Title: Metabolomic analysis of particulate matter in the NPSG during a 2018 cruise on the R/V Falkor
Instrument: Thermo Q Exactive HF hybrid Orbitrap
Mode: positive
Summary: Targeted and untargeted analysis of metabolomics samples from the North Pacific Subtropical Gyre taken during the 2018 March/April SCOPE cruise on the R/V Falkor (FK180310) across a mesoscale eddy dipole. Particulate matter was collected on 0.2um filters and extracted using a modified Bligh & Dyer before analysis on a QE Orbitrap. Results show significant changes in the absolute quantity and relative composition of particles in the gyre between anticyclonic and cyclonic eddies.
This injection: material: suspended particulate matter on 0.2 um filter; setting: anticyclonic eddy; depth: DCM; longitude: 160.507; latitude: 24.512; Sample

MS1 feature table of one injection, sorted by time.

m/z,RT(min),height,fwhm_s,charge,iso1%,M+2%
115.123,10.15,3.7e4,10,-,-,-
394.244,10.16,6.0e4,167,-,-,-
140.082,10.16,4.3e4,83,-,-,-
161.133,10.16,3.1e4,9,-,-,-
221.117,10.16,3.1e4,9,-,-,-
330.191,10.18,3.3e4,14,-,-,-
207.138,10.19,4.6e4,116,-,-,-
143.055,10.19,3.1e4,9,-,-,-
87.045,10.21,1.5e5,14,-,-,-
241.144,10.22,1.2e5,451,-,-,-
189.076,10.22,7.3e4,57,-,-,-
119.069,10.22,4.8e4,94,-,-,-
118.123,10.22,4.5e4,212,-,-,-
253.180,10.22,4.5e4,58,-,-,-
89.060,10.22,3.8e4,7,-,-,-
69.034,10.22,3.3e4,8,-,-,-
226.144,10.22,3.2e4,6,-,-,-
94.546,10.24,1.9e5,57,-,-,-
227.212,10.24,4.6e4,203,-,-,-
247.167,10.24,3.9e4,22,-,-,-
396.970,10.24,3.4e4,12,-,-,-
242.020,10.24,3.3e4,6,-,-,-
234.134,10.25,1.7e5,223,-,-,-
350.181,10.25,5.5e4,208,-,-,-
153.127,10.25,4.8e4,215,-,-,-
122.547,10.25,4.2e4,18,-,-,-
335.189,10.25,4.0e4,43,-,-,-
228.160,10.25,4.0e4,77,-,-,-
244.191,10.25,3.6e4,14,-,-,-
127.098,10.25,3.1e4,6,-,-,-
105.045,10.25,2.9e4,7,-,-,-
352.197,10.27,7.9e4,64,-,-,-
302.196,10.27,6.2e4,434,-,-,-
406.244,10.27,5.3e4,203,-,-,-
207.102,10.27,5.0e4,86,-,-,-
185.154,10.27,4.7e4,163,-,-,-
225.123,10.27,4.5e4,28,-,-,-
197.081,10.27,4.1e4,7,-,-,-
126.092,10.27,3.9e4,10,-,-,-
136.022,10.27,3.8e4,11,-,-,-
273.170,10.27,3.6e4,17,-,-,-
137.133,10.27,3.5e4,9,-,-,-
336.326,10.27,3.5e4,9,-,-,-
107.050,10.27,3.5e4,9,-,-,-
450.270,10.27,3.4e4,7,-,-,-
357.191,10.27,3.4e4,12,-,-,-
139.087,10.27,3.0e4,6,-,-,-
364.233,10.29,1.0e5,204,-,-,-
376.233,10.29,9.4e4,211,-,-,-
251.164,10.29,4.8e4,55,-,-,-
338.181,10.29,3.4e4,8,-,-,-
237.112,10.29,3.2e4,7,-,-,-
88.040,10.30,9.8e4,23,-,-,-
219.989,10.30,4.9e4,19,-,-,-
172.116,10.30,4.4e4,49,-,-,-
128.954,10.30,3.7e4,37,-,-,-
106.050,10.32,1.9e5,13,-,-,-
215.128,10.32,1.3e5,500,-,-,-
143.067,10.32,6.1e4,94,-,-,-
239.164,10.32,5.9e4,323,-,-,-
165.064,10.32,5.9e4,101,-,-,-
178.123,10.32,5.0e4,195,-,-,-
97.040,10.32,4.2e4,88,-,-,-
142.123,10.33,3.4e4,15,-,-,-
183.113,10.33,3.4e4,8,-,-,-
96.045,10.35,3.9e4,19,-,-,-
277.199,10.35,3.2e4,6,-,-,-
118.062,10.36,1.0e5,12,-,-,-
180.062,10.36,8.9e4,14,-,-,-
76.040,10.38,1.7e5,13,-,-,-
125.020,10.38,3.5e4,16,-,-,-
88.113,10.39,8.5e4,232,-,-,-
368.228,10.39,6.5e4,90,-,-,-
374.217,10.39,4.6e4,202,-,-,-
244.118,10.39,3.3e4,19,-,-,-
117.103,10.39,2.9e4,7,-,-,-
320.207,10.41,1.4e5,207,-,-,-
98.069,10.41,6.2e4,226,-,-,-
313.045,10.41,5.4e4,54,-,-,-
100.087,10.41,4.5e4,152,-,-,-
83.086,10.41,3.4e4,12,-,-,-
145.061,10.42,1.4e5,11,-,-,-
99.081,10.42,1.2e5,220,-,-,-
127.112,10.42,5.5e4,212,-,-,-
86.072,10.44,3.5e4,16,-,-,-
115.123,10.46,4.6e4,27,-,-,-
299.185,10.46,3.0e4,11,-,-,-
404.264,10.46,3.0e4,16,-,-,-
151.075,10.47,8.9e4,165,-,-,-
357.099,10.47,8.7e4,77,-,-,-
416.052,10.47,4.8e4,20,-,-,-
259.008,10.47,4.6e4,38,-,-,-
354.099,10.47,4.0e4,18,-,-,-
297.049,10.47,3.2e4,7,-,-,-
116.107,10.49,1.2e5,536,-,-,-
142.054,10.49,1.1e5,204,-,-,-
156.102,10.49,6.6e4,499,-,-,-
331.175,10.49,3.7e4,16,-,-,-
360.238,10.49,3.6e4,7,-,-,-
157.122,10.49,3.6e4,13,-,-,-
161.014,10.49,3.3e4,7,-,-,-
424.254,10.49,3.1e4,6,-,-,-
284.295,10.49,3.1e4,9,-,-,-
149.060,10.52,4.9e4,214,-,-,-
244.191,10.52,4.0e4,6,-,-,-
179.997,10.52,3.9e4,34,-,-,-
346.186,10.52,3.8e4,37,-,-,-
226.107,10.52,3.6e4,9,-,-,-
336.326,10.52,3.5e4,14,-,-,-
236.149,10.53,4.0e4,20,-,-,-
327.180,10.53,4.0e4,84,-,-,-
396.223,10.53,3.5e4,26,-,-,-
199.181,10.53,3.0e4,9,-,-,-
183.113,10.53,3.0e4,7,-,-,-
106.066,10.53,3.0e4,9,-,-,-
285.030,10.55,8.8e4,82,-,-,-
295.191,10.55,4.0e4,24,-,-,-
249.185,10.55,3.8e4,7,-,-,-
373.094,10.56,9.0e4,62,-,-,-
168.102,10.56,6.1e4,410,-,-,-
160.013,10.56,4.0e4,21,-,-,-
153.102,10.56,3.9e4,8,-,-,-
357.191,10.56,3.5e4,8,-,-,-
272.186,10.56,3.0e4,11,-,-,-
325.202,10.58,4.3e4,107,-,-,-
138.055,10.58,4.1e4,13,-,-,-
678.996,10.58,3.1e4,10,-,-,-
105.066,10.58,2.8e4,6,-,-,-
232.155,10.59,8.0e4,443,-,-,-
313.144,10.59,4.2e4,15,-,-,-
75.100,10.59,4.1e4,24,-,-,-
111.040,10.59,3.9e4,11,-,-,-
159.065,10.59,3.2e4,26,-,-,-
175.072,10.61,6.5e4,17,-,-,-
225.207,10.61,5.6e4,220,-,-,-
85.077,10.61,3.6e4,43,-,-,-
96.045,10.61,3.5e4,13,-,-,-
184.097,10.61,3.4e4,16,-,-,-
348.238,10.61,3.2e4,12,-,-,-
157.029,10.63,3.9e4,20,-,-,-
198.149,10.64,4.3e4,149,-,-,-
143.011,10.64,3.9e4,6,-,-,-
337.205,10.64,3.6e4,8,-,-,-
331.175,10.64,3.3e4,6,-,-,-
159.077,10.66,1.1e5,16,-,-,-
136.076,10.66,4.4e4,8,-,-,-
199.006,10.66,3.5e4,6,-,-,-
157.170,10.66,3.0e4,6,-,-,-
176.103,10.67,1.4e5,14,-,-,-
122.547,10.69,3.9e4,14,-,-,-
251.164,10.70,4.6e4,64,-,-,-
299.185,10.70,3.4e4,7,-,-,-
199.181,10.70,3.0e4,13,-,-,-
113.071,10.72,5.1e4,214,-,-,-
291.029,10.72,4.3e4,8,-,-,-
252.083,10.73,9.2e4,13,-,-,-
221.117,10.73,3.9e4,13,-,-,-
117.103,10.73,3.7e4,14,-,-,-
274.129,10.73,3.3e4,6,-,-,-
271.008,10.73,3.3e4,8,-,-,-
139.087,10.73,3.2e4,8,-,-,-
396.223,10.73,3.1e4,8,-,-,-
271.191,10.73,3.1e4,6,-,-,-
381.230,10.73,2.9e4,8,-,-,-
211.056,10.75,1.3e5,12,-,-,-
233.038,10.75,6.9e4,13,-,-,-
143.107,10.75,4.3e4,205,-,-,-
295.191,10.75,3.6e4,20,-,-,-
271.117,10.75,3.4e4,15,-,-,-
159.117,10.75,3.4e4,6,-,-,-
102.055,10.76,1.9e5,14,-,-,-
182.045,10.76,1.5e5,94,-,-,-
292.063,10.76,6.0e4,13,-,-,-
142.002,10.76,4.6e4,43,-,-,-
147.081,10.76,3.7e4,8,-,-,-
279.159,10.76,3.6e4,14,-,-,-
176.092,10.76,3.3e4,17,-,-,-
247.167,10.76,3.3e4,9,-,-,-
382.244,10.78,7.0e4,135,-,-,-
236.149,10.78,3.9e4,9,-,-,-
464.993,10.78,3.6e4,13,-,-,-
137.133,10.81,3.6e4,5,-,-,-
130.967,10.81,3.5e4,6,-,-,-
380.228,10.82,1.3e5,205,-,-,-
143.055,10.82,3.8e4,31,-,-,-
450.270,10.82,3.4e4,12,-,-,-
107.050,10.82,3.4e4,29,-,-,-
337.205,10.87,3.8e4,17,-,-,-
157.029,10.87,3.7e4,10,-,-,-
310.310,10.87,3.3e4,17,-,-,-
95.050,10.89,9.8e4,87,-,-,-
231.123,10.89,5.0e4,206,-,-,-
438.270,10.89,4.4e4,12,-,-,-
286.165,10.89,4.3e4,28,-,-,-
192.102,10.89,4.1e4,66,-,-,-
434.239,10.89,3.6e4,11,-,-,-
259.008,10.92,3.7e4,7,-,-,-
376.197,10.92,3.6e4,18,-,-,-
289.165,10.92,3.5e4,10,-,-,-
336.326,10.92,3.0e4,8,-,-,-
